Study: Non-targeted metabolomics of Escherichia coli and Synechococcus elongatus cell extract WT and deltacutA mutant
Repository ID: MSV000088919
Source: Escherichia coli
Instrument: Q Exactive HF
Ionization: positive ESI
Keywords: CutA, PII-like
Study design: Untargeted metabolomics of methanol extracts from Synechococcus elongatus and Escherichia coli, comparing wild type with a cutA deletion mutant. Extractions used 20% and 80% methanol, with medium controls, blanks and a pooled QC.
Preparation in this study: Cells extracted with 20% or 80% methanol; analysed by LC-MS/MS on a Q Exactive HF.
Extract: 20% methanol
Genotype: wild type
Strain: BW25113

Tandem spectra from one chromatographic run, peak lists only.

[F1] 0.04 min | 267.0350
73.047   100
91.058   88
211.026   5
227.022   11
229.001   36
247.012   6
251.005   9
252.983   25
265.019   20
267.035   21

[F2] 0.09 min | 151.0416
81.070   42
91.058   41
93.054   36
93.070   34
95.085   67
100.936   59
122.058   40
151.042   100

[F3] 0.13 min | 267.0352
73.047   100
91.058   86
211.027   7
225.043   7
227.022   12
229.001   33
251.004   8
252.983   25
265.020   21
267.035   21

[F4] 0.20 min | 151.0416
67.055   26
73.047   37
91.058   32
95.086   47
100.936   73
109.065   35
109.101   45
133.118   29
151.041   100

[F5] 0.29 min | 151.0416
69.058   37
75.044   48
93.054   48
95.086   43
100.936   95
151.042   100

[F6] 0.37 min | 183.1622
57.070   8
74.097   100
90.904   4
108.914   4
116.967   6
120.914   5
138.924   4
152.940   7
155.974   5
164.984   16

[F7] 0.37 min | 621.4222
74.097   100
147.185   8
183.162   50
184.817   5
185.159   14
218.199   25
303.333   6
363.020   6

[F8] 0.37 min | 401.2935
74.097   100
87.124   2
147.186   4
183.162   11
216.855   8
216.881   10
303.336   4

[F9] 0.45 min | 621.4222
74.097   100
147.185   10
183.162   56
185.160   11
299.673   4
337.219   4

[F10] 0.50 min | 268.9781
80.044   2
131.001   2
149.012   2
221.049   5
266.998   2
268.977   100

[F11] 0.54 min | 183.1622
57.071   10
74.097   100
90.904   6
108.914   5
116.966   7
120.914   7
138.924   4
146.974   5
152.940   9
164.984   17

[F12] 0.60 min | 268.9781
53.999   2
91.057   2
149.012   3
177.006   2
221.048   3
221.069   2
268.977   100

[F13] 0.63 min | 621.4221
74.097   100
147.186   12
183.162   51
185.160   12
216.767   27
303.309   6
303.342   5
309.905   4
476.981   4
574.466   4

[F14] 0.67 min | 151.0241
74.048   27
95.086   36
109.065   39
109.903   40
131.954   27
133.035   100
141.132   30
151.025   84

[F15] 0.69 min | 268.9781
51.024   1
149.012   3
177.006   3
184.048   1
195.017   2
224.261   2
268.977   100

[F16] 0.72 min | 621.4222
74.097   100
122.856   4
147.186   10
183.162   46
185.159   10
216.881   28
273.100   4
303.343   5
326.280   4
443.882   4

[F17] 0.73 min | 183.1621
57.070   9
74.097   100
90.904   6
108.914   6
116.966   8
120.914   8
138.924   7
146.974   6
152.940   11
164.984   24

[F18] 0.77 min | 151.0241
85.014   5
88.964   5
100.024   10
103.024   20
115.024   5
121.035   17
128.019   13
133.035   100
146.029   5
151.024   14

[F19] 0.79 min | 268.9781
73.047   2
88.048   2
131.001   5
149.012   6
167.023   2
177.006   7
195.017   3
222.076   3
268.977   100

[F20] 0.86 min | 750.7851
106.951   17
122.925   100
174.938   10
190.912   17
206.886   3
217.921   3
226.951   3
242.925   23
258.899   40
274.873   9

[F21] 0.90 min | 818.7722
106.951   20
122.925   100
174.938   12
190.912   18
206.885   3
242.925   33
258.899   44
274.873   9
378.898   3
394.872   4

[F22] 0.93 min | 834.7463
106.951   10
114.893   7
122.925   100
174.940   7
190.912   9
242.925   13
258.899   36
274.873   23
303.312   7
303.346   10

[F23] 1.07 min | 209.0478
129.015   43
209.048   100

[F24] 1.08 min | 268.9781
183.125   4
184.084   5
224.283   4
268.977   100

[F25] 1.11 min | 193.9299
58.066   7
135.044   25
149.060   5
166.003   5
170.914   46
188.924   100
193.930   46

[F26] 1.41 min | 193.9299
58.066   14
135.044   36
141.970   5
149.060   4
165.987   7
170.914   38
188.924   100
193.930   54

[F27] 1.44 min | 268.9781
60.072   2
87.051   2
91.058   3
142.914   2
143.140   3
224.280   4
253.956   3
268.977   100

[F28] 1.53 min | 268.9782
68.917   2
73.047   3
145.168   3
219.872   2
268.977   100

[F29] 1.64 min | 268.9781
73.047   3
126.963   2
141.164   2
222.276   4
268.977   100

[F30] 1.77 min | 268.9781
60.909   2
224.269   3
251.771   3
268.977   100

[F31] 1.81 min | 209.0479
70.066   26
123.024   51
135.023   100
153.034   36
161.039   26
173.039   29
185.928   38
192.211   12
203.938   60
207.032   16

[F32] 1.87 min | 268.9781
73.047   3
135.973   2
149.011   3
156.997   5
218.167   12
268.977   100

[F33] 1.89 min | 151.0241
98.985   65
109.065   35
133.035   96
151.024   100

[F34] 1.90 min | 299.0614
73.047   6
91.058   5
150.134   3
153.039   3
216.774   25
266.998   8
281.051   7
283.029   19
285.029   5
299.061   100

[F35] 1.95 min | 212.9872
55.018   8
80.946   8
112.972   6
116.966   10
130.982   64
153.998   6
156.974   7
166.982   8
174.985   7
184.992   100

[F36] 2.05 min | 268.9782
73.047   2
140.934   2
156.997   6
168.997   4
177.007   3
177.053   2
187.009   2
222.766   3
268.978   100

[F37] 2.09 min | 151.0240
67.055   20
98.984   35
103.025   36
122.984   25
123.080   25
133.035   69
151.024   100

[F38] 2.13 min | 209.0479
89.047   11
123.023   50
133.007   12
135.023   100
153.034   24
161.040   14
173.039   29
185.927   21
203.939   51

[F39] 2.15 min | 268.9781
149.013   2
209.033   2
224.279   3
268.977   100

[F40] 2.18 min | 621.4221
56.045   6
56.068   5
74.097   100
183.162   41
185.160   12
194.004   7
224.275   9
225.942   6
287.117   6
297.071   6

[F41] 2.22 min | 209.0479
62.896   13
111.100   13
123.023   52
135.023   100
153.033   27
173.038   30
185.048   14
185.927   31
197.013   14
203.938   70

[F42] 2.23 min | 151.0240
64.989   26
95.086   35
98.984   71
100.025   33
105.070   39
133.034   100
151.024   92

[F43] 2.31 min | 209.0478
123.023   53
135.023   100
153.034   27
161.038   10
173.039   23
183.201   10
185.927   16
203.939   60

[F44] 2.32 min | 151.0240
97.016   20
98.985   34
122.093   25
122.984   24
133.035   64
151.024   100

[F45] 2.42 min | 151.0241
98.985   52
109.065   26
133.034   83
151.024   100

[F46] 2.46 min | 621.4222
74.097   100
147.186   8
183.162   66
185.160   11
216.761   42
265.894   6
303.336   12
340.214   6
424.816   6
577.605   6

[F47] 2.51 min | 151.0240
98.985   42
131.954   24
133.034   88
151.024   100

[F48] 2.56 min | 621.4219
74.097   100
140.977   6
177.792   6
183.162   44
185.159   12
216.873   16
216.899   25
303.317   7
350.739   6
539.990   6

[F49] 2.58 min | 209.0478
65.015   9
123.023   51
135.023   100
153.034   42
161.039   19
173.039   33
185.927   17
203.938   65
207.030   10

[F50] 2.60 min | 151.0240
98.985   43
109.064   33
116.966   31
133.034   85
151.024   100

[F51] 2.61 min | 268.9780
67.243   2
74.573   2
125.424   3
218.563   9
268.977   100

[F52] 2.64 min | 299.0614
65.032   2
73.047   3
96.894   3
218.216   9
265.021   4
266.998   6
281.051   6
283.031   22
285.027   5
299.061   100

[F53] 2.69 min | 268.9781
68.900   2
137.029   2
220.249   4
220.272   4
268.977   100

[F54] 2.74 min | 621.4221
74.097   100
114.104   6
120.839   6
147.186   8
183.162   52
199.003   7
224.229   11
386.247   7
413.789   6
480.281   7

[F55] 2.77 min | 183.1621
57.071   10
74.097   100
90.904   5
113.964   3
116.966   6
120.914   5
126.925   3
138.924   5
152.940   5
164.984   13

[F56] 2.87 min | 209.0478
123.023   57
135.023   100
153.034   36
161.038   15
161.843   12
173.038   29
185.927   22
190.245   12
203.939   77
207.032   16

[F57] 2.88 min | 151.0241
81.948   25
105.070   23
109.903   23
112.934   21
133.034   62
151.024   100

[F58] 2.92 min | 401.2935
68.893   3
74.097   100
83.063   2
147.185   4
183.162   11
216.760   6
216.786   17
303.309   3
303.341   5
375.760   4

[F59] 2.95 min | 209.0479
123.023   63
135.023   100
153.033   32
173.038   33
185.927   22
203.939   59
207.032   13

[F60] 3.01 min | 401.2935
62.896   3
74.097   100
147.186   5
165.084   2
183.162   11
216.776   21
303.318   4
305.919   3

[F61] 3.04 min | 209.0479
123.024   77
135.023   100
153.034   31
161.038   19
173.040   35
185.928   35
203.939   57
207.034   15

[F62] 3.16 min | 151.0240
98.984   27
103.025   29
133.035   90
151.024   100

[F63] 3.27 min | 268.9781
73.047   4
96.984   2
120.882   3
225.034   4
268.977   100

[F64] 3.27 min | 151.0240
88.073   23
122.985   27
133.035   100
151.024   89

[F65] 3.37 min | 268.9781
89.899   3
107.056   3
177.007   5
177.970   3
268.977   100

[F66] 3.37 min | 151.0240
77.095   22
133.035   85
151.024   100

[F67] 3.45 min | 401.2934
74.097   100
84.874   3
147.185   5
183.162   12
202.759   3
218.030   14

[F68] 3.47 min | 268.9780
50.975   2
90.123   3
149.012   3
177.008   3
268.977   100

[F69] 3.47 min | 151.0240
95.086   27
109.903   37
133.035   100
137.844   24
151.024   71

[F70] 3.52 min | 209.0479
52.931   8
63.055   8
123.023   46
135.023   100
153.033   26
161.039   23
173.038   31
185.927   17
203.938   58

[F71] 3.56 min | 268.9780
64.995   3
155.999   3
225.042   4
268.977   100

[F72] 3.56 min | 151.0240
95.085   32
98.984   46
105.070   32
133.034   100
151.023   92

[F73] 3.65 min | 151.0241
50.917   26
56.042   21
66.952   23
67.055   24
91.058   23
103.024   35
105.070   29
109.066   35
133.034   59
151.024   100

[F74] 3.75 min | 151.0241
85.065   27
98.984   31
103.024   38
109.065   37
133.034   78
151.024   100

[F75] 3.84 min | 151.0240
103.024   36
105.070   35
109.065   41
119.954   29
128.020   36
133.034   100
151.024   71

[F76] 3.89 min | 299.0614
63.987   4
191.062   4
200.950   4
266.999   5
283.029   22
285.027   6
299.061   100

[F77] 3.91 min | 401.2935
57.070   2
70.065   2
74.097   100
79.019   2
147.186   4
183.161   11
187.861   2
218.037   12

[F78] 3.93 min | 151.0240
81.070   29
109.065   33
133.034   96
151.024   100

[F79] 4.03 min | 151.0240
133.034   100
151.024   95

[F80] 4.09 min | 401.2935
74.097   100
77.974   3
117.052   3
183.162   11
218.022   11
303.322   5

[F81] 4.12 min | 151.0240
109.066   27
123.080   41
133.034   99
151.024   100

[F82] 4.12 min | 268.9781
121.068   4
142.982   6
154.982   8
172.993   5
177.006   4
268.977   100

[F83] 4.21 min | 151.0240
59.950   27
119.934   24
133.034   72
151.024   100

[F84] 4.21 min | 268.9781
149.013   4
184.992   4
224.273   5
268.977   100

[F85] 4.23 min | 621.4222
74.097   100
126.957   6
143.153   5
147.185   10
183.162   44
185.159   10
220.914   6
220.934   10
293.706   5
550.230   6

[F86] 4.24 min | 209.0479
123.023   36
128.842   10
135.023   100
153.033   22
173.039   32
185.927   29
203.938   55

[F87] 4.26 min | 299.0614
144.925   6
216.228   6
281.052   6
283.030   17
285.028   8
299.061   100

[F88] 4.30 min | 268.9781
149.012   4
154.982   3
177.006   5
225.044   5
268.977   100

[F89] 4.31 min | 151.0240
81.070   31
121.034   27
133.034   100
151.024   65

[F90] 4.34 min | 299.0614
60.898   5
81.113   5
91.058   7
215.055   7
218.933   7
283.030   18
285.029   9
299.061   100

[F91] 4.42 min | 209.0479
98.024   11
123.023   52
133.007   14
135.023   100
149.038   13
153.033   12
161.039   18
173.039   29
185.927   29
203.938   63

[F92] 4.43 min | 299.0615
73.047   7
281.051   8
283.029   21
285.030   11
299.061   100

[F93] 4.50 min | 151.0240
65.976   18
95.086   40
133.035   92
151.024   100

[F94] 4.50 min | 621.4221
74.097   100
77.902   6
147.186   13
183.162   48
185.159   11
327.105   6

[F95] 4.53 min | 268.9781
103.923   4
149.012   6
224.282   6
268.977   100

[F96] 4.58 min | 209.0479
67.094   11
123.023   57
135.023   100
153.034   28
153.870   14
173.039   30
185.928   28
203.938   69

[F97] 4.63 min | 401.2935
54.001   3
63.023   3
74.097   100
160.032   3
183.162   10
218.210   11
303.328   3
378.353   3

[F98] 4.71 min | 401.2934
74.097   100
90.916   3
147.186   3
183.162   11
218.204   13
303.321   3

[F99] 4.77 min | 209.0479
81.006   11
85.867   11
123.023   56
135.023   100
153.033   28
161.039   15
173.038   24
185.927   12
203.939   76

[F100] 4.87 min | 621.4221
74.097   100
74.879   6
104.938   7
147.186   8
183.162   62
185.160   12
216.756   28
216.782   21
303.336   10
